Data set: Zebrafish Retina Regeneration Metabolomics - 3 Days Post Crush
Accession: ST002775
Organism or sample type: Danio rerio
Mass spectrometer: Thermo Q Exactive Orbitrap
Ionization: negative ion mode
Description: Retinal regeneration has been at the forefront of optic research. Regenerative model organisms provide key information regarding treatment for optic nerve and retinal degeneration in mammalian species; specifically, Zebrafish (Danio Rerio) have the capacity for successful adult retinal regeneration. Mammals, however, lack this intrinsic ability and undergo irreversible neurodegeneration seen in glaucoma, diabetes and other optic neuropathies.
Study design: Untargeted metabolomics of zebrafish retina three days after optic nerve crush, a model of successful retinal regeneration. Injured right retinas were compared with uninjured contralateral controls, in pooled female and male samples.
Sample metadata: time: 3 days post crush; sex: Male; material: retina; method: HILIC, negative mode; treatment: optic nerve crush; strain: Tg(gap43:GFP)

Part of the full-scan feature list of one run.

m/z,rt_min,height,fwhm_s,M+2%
198.893,7.44,7.8e5,19,-
352.891,7.44,3.1e5,17,-
245.007,7.44,2.9e5,17,-
255.913,7.44,2.7e5,16,-
363.049,7.44,1.6e5,12,-
156.998,7.44,1.5e5,31,-
418.040,7.44,1.5e5,16,-
176.889,7.44,1.4e5,17,-
311.886,7.44,1.2e5,17,-
256.918,7.44,1.2e5,16,-
446.821,7.44,1.0e5,16,-
236.903,7.46,7.4e5,17,-
535.038,7.46,5.1e5,4,-
132.029,7.46,4.3e5,5,-
168.981,7.46,2.7e5,40,-
178.940,7.46,1.9e5,16,-
256.911,7.46,1.6e5,16,-
196.899,7.46,1.5e5,7,-
96.959,7.48,1.3e6,7,-
314.881,7.48,6.8e5,17,-
272.925,7.48,2.0e5,16,-
254.959,7.48,1.8e5,52,-
262.057,7.48,1.3e5,5,-
101.023,7.50,4.3e5,13,-
336.888,7.50,2.3e5,13,-
176.943,7.50,2.1e5,19,-
212.910,7.50,2.1e5,51,-
218.140,7.50,2.1e5,6,-
253.087,7.50,1.3e5,16,-
176.951,7.50,1.1e5,21,-
196.976,7.51,6.5e5,3,-
203.067,7.51,1.2e5,4,-
292.915,7.53,3.1e5,9,-
326.980,7.53,1.8e5,7,-
196.941,7.53,1.8e5,8,-
216.909,7.55,1.2e6,3,-
216.919,7.55,5.7e5,4,-
294.863,7.55,4.9e5,6,-
460.019,7.55,3.9e5,3,-
314.897,7.55,2.7e5,4,-
